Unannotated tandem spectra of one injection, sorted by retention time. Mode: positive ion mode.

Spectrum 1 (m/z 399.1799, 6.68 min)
m/z (Th)|rel_int
131.1648|81
135.0083|91
175.1391|100
198.1365|84
254.8768|77
281.1671|70
282.2842|88
283.2634|98
309.0657|70
311.2986|23
346.2925|12
357.0037|84
357.1391|88
383.2162|51
391.1505|53

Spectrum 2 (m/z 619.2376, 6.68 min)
m/z (Th)|rel_int
178.9019|74
226.9561|72
242.9549|74
271.1525|100
290.1923|77
307.1931|68
341.3694|77
347.2302|85
367.2140|79
370.1758|83
370.9608|98
411.1681|68
423.4668|91
448.1696|72
523.1146|91
536.2837|75
588.7703|77
617.4249|83

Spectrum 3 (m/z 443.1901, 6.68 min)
m/z (Th)|rel_int
119.0883|100
147.1178|58
151.0741|89
162.1258|50
162.9301|64
215.8486|39
226.1413|67
238.1456|42
311.7517|61
340.7226|52
358.2231|58
366.8670|44
371.8472|44
374.2267|58
382.1339|59
389.7976|56
406.2112|56
441.3135|62

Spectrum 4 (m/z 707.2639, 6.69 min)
m/z (Th)|rel_int
129.9845|47
158.9660|49
184.0712|36
266.0283|42
288.8681|56
352.2550|47
358.9015|43
371.1567|100
393.2119|43
403.1922|41
416.8579|39
426.9018|48
434.8172|43
518.9033|45
534.0552|43
540.1298|55
556.8303|42
696.4005|41

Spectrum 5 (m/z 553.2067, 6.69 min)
m/z (Th)|rel_int
115.9641|39
135.0892|32
171.1089|37
175.1075|46
198.1253|40
198.9694|37
237.0381|38
252.8822|32
262.1503|35
272.1268|44
298.3589|41
313.1758|100
314.1926|33
469.3333|35
496.3802|38
550.6269|62
551.1106|37
551.3557|50

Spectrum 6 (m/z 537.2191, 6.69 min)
m/z (Th)|rel_int
175.0416|74
235.1330|85
236.1738|100
257.1857|64
258.8994|74
261.2006|64
264.1553|66
362.1893|60
371.1567|68
372.1505|87
425.2544|85
474.9206|60
490.8044|89
507.9543|77
517.3720|75
534.3588|74
534.3953|85
535.2978|92

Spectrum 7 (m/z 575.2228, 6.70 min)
m/z (Th)|rel_int
149.0579|62
155.9616|53
159.0715|54
174.1318|50
250.1929|84
264.1198|62
301.2089|68
404.2202|54
407.1425|72
407.1706|54
427.2969|54
459.2556|53
464.2275|100
516.3316|56
519.1076|59
553.6087|81
555.7650|56
572.3177|54

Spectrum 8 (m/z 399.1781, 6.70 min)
m/z (Th)|rel_int
95.0847|100
101.0561|62
192.7969|48
200.8634|81
214.9665|48
283.2645|60
373.2611|23

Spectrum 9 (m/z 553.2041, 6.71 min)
m/z (Th)|rel_int
122.1001|34
123.1183|45
191.1369|39
227.1271|27
234.1514|34
263.9452|35
264.2039|29
313.1795|29
315.1735|40
315.2159|52
318.0349|32
339.9407|27
379.2178|36
510.2398|38
529.3588|100
545.9601|31
550.6157|32
551.3212|49

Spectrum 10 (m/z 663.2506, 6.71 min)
m/z (Th)|rel_int
109.0990|80
135.0083|100
139.0035|89
189.0897|69
279.1650|62
307.1863|76
311.2461|65
377.3094|76
385.1904|78
388.2550|80
393.3225|76
395.2907|69
402.1740|82
434.1858|76
482.0039|76
544.3429|78
582.3362|84
660.3865|75

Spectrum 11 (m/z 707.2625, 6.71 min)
m/z (Th)|rel_int
134.9806|80
158.9610|84
226.9652|73
264.1295|63
264.8740|71
305.1630|65
321.2052|69
357.1543|78
357.9107|69
377.3017|71
385.1865|65
406.2073|73
425.2423|73
443.2244|100
473.8718|84
475.0119|78
534.0693|80
636.3809|84

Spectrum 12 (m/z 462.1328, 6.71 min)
m/z (Th)|rel_int
107.9690|49
135.1286|60
145.0587|44
166.0469|43
179.1044|47
209.1124|46
209.1354|46
224.1256|56
226.1384|100
243.0636|62
255.0581|49
261.0334|45
305.1699|45
316.0963|49
348.1619|59
393.8201|49
417.3133|57
460.3396|45

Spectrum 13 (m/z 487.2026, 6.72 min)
m/z (Th)|rel_int
121.0621|87
135.0060|77
139.0716|67
139.1115|58
139.9696|62
158.9736|75
167.0872|85
201.0637|82
234.1880|100
288.2294|75
323.0592|80
345.7449|53
373.3035|70
381.2088|73
395.9836|65
420.2010|65
443.8910|75
484.0161|70

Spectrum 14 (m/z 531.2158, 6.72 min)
m/z (Th)|rel_int
105.0003|100
156.9799|44
166.9483|64
177.0169|38
193.0513|44
218.1208|46
311.2778|41
329.0609|48
350.1665|41
365.1809|45
369.8353|46
400.2924|62
445.8556|41
454.0966|41
462.2719|38
502.9427|47
528.3584|38
529.3516|42

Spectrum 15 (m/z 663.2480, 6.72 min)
m/z (Th)|rel_int
135.0084|80
171.0127|64
185.0663|59
200.9509|57
266.9675|54
285.2098|54
311.2532|100
359.1507|74
371.1520|54
372.1623|69
391.3082|57
419.1247|62
446.2339|62
461.2241|59
496.2786|87
519.2891|64
547.0070|61
633.5175|77

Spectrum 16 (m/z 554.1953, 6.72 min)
m/z (Th)|rel_int
113.0952|66
115.0743|80
117.9617|66
150.0924|69
161.0557|69
219.1361|79
235.1179|61
236.9280|56
251.0878|71
262.1312|77
311.3164|72
313.1812|74
314.1885|74
386.2107|100
393.1845|69
416.2367|64
544.3941|56
551.3452|74

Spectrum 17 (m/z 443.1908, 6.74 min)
m/z (Th)|rel_int
109.0949|73
133.0981|71
157.0797|57
184.8931|52
195.1976|60
261.1336|67
263.1763|83
286.3572|54
301.6962|52
302.2081|59
311.2953|62
385.1671|100
388.1650|54
390.2853|87
391.8715|52
393.2128|51
405.8105|70
441.0776|65

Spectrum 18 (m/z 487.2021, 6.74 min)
m/z (Th)|rel_int
96.0849|89
112.9535|100
135.1148|84
149.0531|78
203.1377|60
223.0960|76
245.1284|69
275.1427|89
290.0807|73
304.1175|69
305.1527|100
311.2107|98
311.3129|67
380.7232|67
385.1750|64
394.9111|89
405.8626|69
479.3990|73

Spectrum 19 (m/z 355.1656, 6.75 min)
m/z (Th)|rel_int
95.0945|68
105.0687|75
107.0816|31
109.1087|86
119.0841|60
137.0941|60
151.0596|77
156.1109|63
165.0941|66
174.1293|74
183.0978|100
298.2732|49

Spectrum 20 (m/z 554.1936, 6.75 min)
m/z (Th)|rel_int
115.9814|48
133.0820|54
245.9361|55
288.1213|41
294.9551|56
296.3343|46
305.1631|51
311.2638|40
313.1849|69
316.2062|60
378.2496|44
380.2108|57
385.1671|62
386.4650|57
494.1085|41
507.1606|55
551.3286|100
551.6158|40

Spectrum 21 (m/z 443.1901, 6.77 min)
m/z (Th)|rel_int
121.0644|72
127.9437|25
129.9892|67
234.8923|51
261.1306|100
267.2011|58
295.8619|51
328.2999|65
331.9994|79
346.9675|23
377.1785|63
388.2555|65
414.4969|82
423.2177|49
441.3456|44

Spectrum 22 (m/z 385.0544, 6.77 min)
m/z (Th)|rel_int
98.8674|22
120.0156|23
121.0944|26
131.0830|26
132.0784|24
134.0977|23
136.1138|23
148.1107|100
149.0943|51
166.1240|37
167.1089|44
176.1073|91
178.1130|23
194.1229|57
203.0044|25
212.1282|23
276.1167|89
327.1829|23

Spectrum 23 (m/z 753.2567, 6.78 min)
m/z (Th)|rel_int
176.1070|5
194.1170|18
198.1732|6
212.1253|8
217.1111|6
276.1224|16
328.2181|10
354.2232|6
383.1663|6
385.1816|6
386.1734|6
387.9066|5
388.1653|7
388.2458|100
389.2478|29
390.2444|11
526.3707|5
751.5718|5

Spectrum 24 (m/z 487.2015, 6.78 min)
m/z (Th)|rel_int
118.9756|71
122.0935|78
128.0631|94
165.1455|86
211.1495|96
211.8876|65
239.0960|100
254.2231|61
256.7458|96
318.0637|59
365.1542|55
370.2300|69
388.2426|57
394.0417|57
402.0947|63
414.1850|88
426.2366|61
485.3530|80

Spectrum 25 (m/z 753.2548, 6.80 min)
m/z (Th)|rel_int
176.1061|22
262.1765|18
276.1192|23
297.9814|20
320.8561|22
376.1433|18
385.2104|23
388.1732|22
388.2435|100
389.2435|30
396.2256|19
396.3088|18
444.2395|18
468.8642|19
519.0901|20
552.0931|20
693.8199|19
750.5573|20

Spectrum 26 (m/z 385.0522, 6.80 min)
m/z (Th)|rel_int
103.9599|53
131.0784|65
149.0941|55
155.0708|55
167.1131|61
170.9608|48
172.9941|51
176.1132|63
177.0992|54
184.9961|55
190.1313|63
194.1296|76
214.9989|58
216.0946|48
231.0949|51
248.0373|98
276.1111|65
296.3301|100

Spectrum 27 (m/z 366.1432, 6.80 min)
m/z (Th)|rel_int
105.0697|48
106.0647|42
107.0467|54
121.1020|100
132.0784|39
133.0867|46
134.0943|39
147.1084|40
148.1100|34
149.0678|29
150.0999|43
167.1054|43
175.9832|45
176.1047|74
194.1115|35
200.1309|67
307.8324|33
332.6634|27

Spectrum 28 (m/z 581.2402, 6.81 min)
m/z (Th)|rel_int
103.0446|16
162.8212|11
184.8825|10
215.1040|8
234.1852|9
252.8858|11
263.1410|10
265.1433|9
290.0572|9
301.1484|12
302.1426|9
302.2040|100
303.2115|19
426.2859|9
430.9916|9
457.1899|9
545.9468|11
579.3750|10

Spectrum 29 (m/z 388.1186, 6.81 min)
m/z (Th)|rel_int
107.9711|47
145.0923|61
148.1142|49
149.0215|81
149.1162|68
151.1207|50
159.9714|51
167.1114|72
175.0233|46
186.0339|65
205.0028|51
250.0371|49
269.2447|54
276.1104|100
276.1349|53
296.3295|51
297.3316|49
335.2089|50

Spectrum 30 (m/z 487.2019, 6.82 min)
m/z (Th)|rel_int
164.1188|92
184.1091|85
197.0818|83
204.9600|81
214.1153|71
256.0763|100
268.1883|79
269.8106|90
275.9785|100
279.2017|96
334.2330|65
367.7369|73
413.4639|75
444.2935|69
467.3566|87
485.1025|69
485.1332|92
485.3612|67

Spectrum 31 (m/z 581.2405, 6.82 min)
m/z (Th)|rel_int
184.8795|29
222.1486|27
226.9442|29
263.8450|34
274.1432|24
302.1359|34
302.2050|100
303.2133|62
304.2111|24
305.0761|71
311.2777|24
384.8273|30
385.1631|31
471.3925|31
524.3264|27
544.3383|31
578.3712|30
579.1229|27

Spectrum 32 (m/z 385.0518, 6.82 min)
m/z (Th)|rel_int
115.0572|85
127.1501|10
136.9858|94
145.9831|10
172.9965|87
185.0338|87
200.1616|100
218.1179|100
276.1141|67
295.7212|92
296.3239|56
303.0909|56
350.3676|71
380.4513|21

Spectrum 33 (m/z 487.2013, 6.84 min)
m/z (Th)|rel_int
125.1205|76
132.9947|92
165.1172|73
206.8106|60
209.1009|100
216.1208|68
229.0027|62
262.0635|57
293.2281|60
319.8014|75
329.9496|65
349.1802|70
351.8706|62
356.8498|68
390.3481|73
415.2100|59
485.0997|70
485.2999|70

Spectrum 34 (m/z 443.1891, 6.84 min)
m/z (Th)|rel_int
136.0510|72
159.0841|70
190.8508|92
219.1774|36
222.0923|92
227.7875|36
275.1096|70
278.0954|87
313.1205|77
322.0369|100
341.4028|57
345.7967|57
369.8047|55
371.1646|49
398.9873|55
413.1564|77
441.2824|45
441.3284|49

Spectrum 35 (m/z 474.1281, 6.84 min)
m/z (Th)|rel_int
105.0717|55
119.0493|81
122.0518|49
124.0742|50
143.0831|56
157.0996|56
171.0700|60
174.1227|100
175.1143|89
198.1198|44
202.1206|83
217.9298|47
220.1328|43
221.1353|49
222.0122|43
362.1585|75
365.0626|47
415.2465|44

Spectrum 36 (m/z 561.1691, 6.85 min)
m/z (Th)|rel_int
137.1326|100
141.0478|84
179.0751|80
184.9770|75
215.1680|84
228.1481|80
235.8998|76
280.9670|84
306.1791|78
307.2318|67
309.7942|73
396.9148|75
439.3237|60
449.2070|62
460.3568|76
473.0187|89
526.8452|69
559.3817|93

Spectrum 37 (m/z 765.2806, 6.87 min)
m/z (Th)|rel_int
158.9611|85
162.1411|70
226.9473|85
243.1505|98
271.9858|83
272.0482|87
289.2067|94
340.0582|89
369.7779|77
371.1646|70
448.9624|85
489.2892|72
511.7471|72
520.5098|85
533.3567|81
567.8699|100
609.7985|77
673.0285|91

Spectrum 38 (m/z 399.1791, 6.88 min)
m/z (Th)|rel_int
103.9517|98
117.0319|62
145.1043|100
152.1354|89
165.0252|81
168.9783|74
184.8864|96
240.0940|59
251.1920|64
253.1579|77
273.2609|98
283.2496|77
287.6925|66
291.2684|57
319.1896|77
344.3106|79
381.3216|74
397.2957|60

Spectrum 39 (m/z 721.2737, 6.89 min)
m/z (Th)|rel_int
135.1171|72
226.9443|74
297.8403|82
320.8488|69
329.1657|70
383.1933|93
385.1516|78
390.3168|67
430.2220|72
439.1529|67
443.2665|65
449.1819|87
475.2725|69
574.6917|74
584.6924|100
644.5712|69
653.4392|72
719.3289|85

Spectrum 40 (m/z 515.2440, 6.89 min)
m/z (Th)|rel_int
116.0478|48
135.0801|48
143.0152|89
161.0204|46
161.0608|65
162.0601|49
182.0517|52
185.8986|70
207.0655|100
210.0864|50
255.1059|61
267.2863|45
347.1379|63
348.2809|51
397.1728|56
436.1342|52
459.2473|48
461.1516|48

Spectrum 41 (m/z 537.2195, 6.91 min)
m/z (Th)|rel_int
129.9870|66
156.9527|100
158.9689|68
161.0610|79
188.8875|66
190.1232|85
193.1235|69
197.0151|76
205.0943|61
235.1671|61
263.1637|64
298.8961|68
301.1127|63
305.1705|73
338.6837|85
369.1969|58
452.4193|63
534.3416|60

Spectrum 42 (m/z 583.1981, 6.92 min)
m/z (Th)|rel_int
133.0937|59
147.0047|100
207.0944|64
215.1917|79
241.0698|52
243.9355|68
244.1730|62
273.1691|78
289.1327|83
298.0536|59
305.0836|52
325.2994|57
336.9462|79
351.2106|57
388.8834|54
445.2765|60
487.0252|70
559.6247|73

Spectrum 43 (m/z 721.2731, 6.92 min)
m/z (Th)|rel_int
203.0472|76
207.2086|59
225.0148|47
243.0764|50
243.1633|73
243.9491|63
357.1662|51
366.1249|60
371.1614|100
425.1815|49
451.1206|60
500.1309|47
539.3912|49
593.1744|61
666.1901|51
686.8027|49
719.3896|53
719.4654|100

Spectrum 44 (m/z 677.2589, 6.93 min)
m/z (Th)|rel_int
158.9612|86
175.9700|100
193.1178|77
211.2391|74
226.9534|72
250.1333|63
301.7724|79
318.3938|68
333.0518|67
370.1954|75
380.2149|93
385.1283|77
392.3091|70
453.1424|72
482.2840|67
502.2404|79
533.0676|81
575.5940|68

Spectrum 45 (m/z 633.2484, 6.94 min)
m/z (Th)|rel_int
158.9637|67
302.0249|58
312.2760|70
317.8613|100
324.8362|63
347.1862|73
354.1332|82
355.2877|68
366.3912|68
395.1803|62
411.1566|82
437.2324|65
456.8324|62
499.8724|62
531.9556|85
599.9260|70
627.7551|78
631.0156|77

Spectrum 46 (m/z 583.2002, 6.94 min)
m/z (Th)|rel_int
125.8452|62
160.1629|78
179.1232|88
184.8824|60
191.1260|100
212.0991|78
222.9059|55
258.0965|72
293.1801|65
298.2046|75
304.1211|68
312.3006|58
318.2193|63
336.3251|77
343.1521|67
371.2538|80
390.2502|68
447.3195|75

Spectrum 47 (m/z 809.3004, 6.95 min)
m/z (Th)|rel_int
182.8900|60
184.8797|100
186.9258|65
226.9445|60
243.9427|67
250.1774|72
343.1226|82
351.1768|67
385.1846|61
403.1369|72
446.7893|75
480.5634|70
530.7770|75
537.3950|63
547.6686|72
556.5634|67
556.7747|79
806.5595|63

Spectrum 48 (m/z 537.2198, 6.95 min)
m/z (Th)|rel_int
154.0635|89
173.0959|100
184.8903|100
187.0099|75
199.1295|57
200.0827|86
200.9451|84
233.1474|80
273.2015|84
354.1777|59
356.0342|93
385.1865|57
391.1860|61
434.9999|100
471.2671|61
493.3255|89
515.7844|66
534.3360|59

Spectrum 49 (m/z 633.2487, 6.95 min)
m/z (Th)|rel_int
119.0840|98
184.8936|78
224.8860|78
226.9561|88
243.9487|78
252.8759|73
287.2097|88
318.0490|69
334.2220|73
354.2264|100
357.0602|71
393.0147|86
412.9985|82
444.1550|71
484.2305|86
485.2822|76
488.8752|90
630.4801|78

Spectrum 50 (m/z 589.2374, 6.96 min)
m/z (Th)|rel_int
133.9812|75
184.8932|62
198.2150|86
234.1666|55
245.0504|49
288.2326|54
309.1463|77
313.2929|51
329.3677|49
338.9212|75
342.9784|58
351.0235|60
353.0662|65
385.1708|100
414.2209|52
420.2580|62
470.3300|65
519.2798|57

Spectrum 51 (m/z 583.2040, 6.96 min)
m/z (Th)|rel_int
117.0899|98
121.1059|77
158.9711|71
185.8794|71
190.0954|58
193.0872|71
211.0509|69
211.0946|81
243.0977|76
332.2129|60
337.2269|71
371.1377|61
386.1675|60
470.3396|61
485.2865|65
539.3578|66
558.3296|60
581.3267|100

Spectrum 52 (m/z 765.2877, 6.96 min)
m/z (Th)|rel_int
144.9269|66
192.9351|61
242.8433|70
249.1456|80
261.0752|66
321.1659|70
334.2366|100
387.1577|83
387.2634|80
391.0640|63
454.8347|64
488.8356|75
497.1079|70
499.7383|64
537.3629|66
538.3970|63
675.6072|63
695.4399|71

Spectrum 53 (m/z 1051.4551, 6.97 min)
m/z (Th)|rel_int
326.9809|7
358.0236|9
362.0380|7
368.9324|7
383.0722|7
383.7932|8
418.9615|10
427.2310|8
437.8772|9
533.2186|7
537.3927|100
538.3982|33
539.3989|11
576.7925|8
598.6440|7
625.0944|7
811.3476|7
937.0068|9

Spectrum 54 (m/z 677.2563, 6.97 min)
m/z (Th)|rel_int
147.0816|81
162.0523|94
165.0660|73
216.9231|75
247.0770|75
270.9724|79
295.2216|67
297.1913|100
314.2201|71
364.7963|79
371.1683|71
373.1226|92
451.2973|92
528.3398|85
537.3906|69
631.4299|92
643.4243|90
674.3775|81

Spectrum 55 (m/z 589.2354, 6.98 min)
m/z (Th)|rel_int
156.9449|45
163.0775|44
203.1064|41
215.1241|46
245.9672|48
255.1312|52
262.2052|51
281.2906|41
316.1883|51
334.2108|100
335.1942|54
340.8806|49
348.7711|41
393.1330|52
393.2084|64
394.2071|51
409.2052|55
437.1487|41

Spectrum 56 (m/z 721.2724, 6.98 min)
m/z (Th)|rel_int
215.0540|72
219.9057|75
239.8164|98
243.9456|75
255.0549|74
261.1588|100
314.9332|87
324.3263|74
334.1601|72
340.9688|54
372.4501|59
388.2393|59
428.8698|92
563.2784|61
582.3649|79
584.8796|82
620.7776|56
687.1874|69

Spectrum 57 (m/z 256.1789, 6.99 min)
m/z (Th)|rel_int
120.9635|100
225.1398|66
254.0229|58

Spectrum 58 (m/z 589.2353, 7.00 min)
m/z (Th)|rel_int
161.0583|62
184.8937|78
205.0738|60
245.1004|62
301.1296|65
315.0535|57
317.2227|69
335.2163|55
346.7745|71
348.9275|60
385.1917|88
419.1900|58
484.1389|77
530.3550|58
540.9587|58
545.3776|100
557.3710|68
586.3731|72

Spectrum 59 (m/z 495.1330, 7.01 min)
m/z (Th)|rel_int
109.1074|90
121.0665|72
171.1690|72
177.1070|100
183.0632|86
185.0732|91
220.0977|85
239.1297|74
244.1416|90
321.1447|69
335.1908|79
354.0731|85
382.1421|69
435.2676|85
438.2899|81
466.4064|98
493.2845|76
493.3303|81

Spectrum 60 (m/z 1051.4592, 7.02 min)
m/z (Th)|rel_int
278.2149|7
326.2222|8
353.9383|8
406.2918|7
409.2136|8
449.8022|8
461.8571|8
478.0404|7
510.4334|7
516.1646|7
536.2555|8
537.3901|100
538.3912|39
539.3840|15
540.3966|9
541.2040|7
652.0358|7
881.0104|8

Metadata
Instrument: maXis
Run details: run type: standard; method: Bruker maXis qTOF, positive ESI, C18 reversed phase LC-MS/MS; material: natural product library compound MLS000563519
Project: NIH Natural Products Library
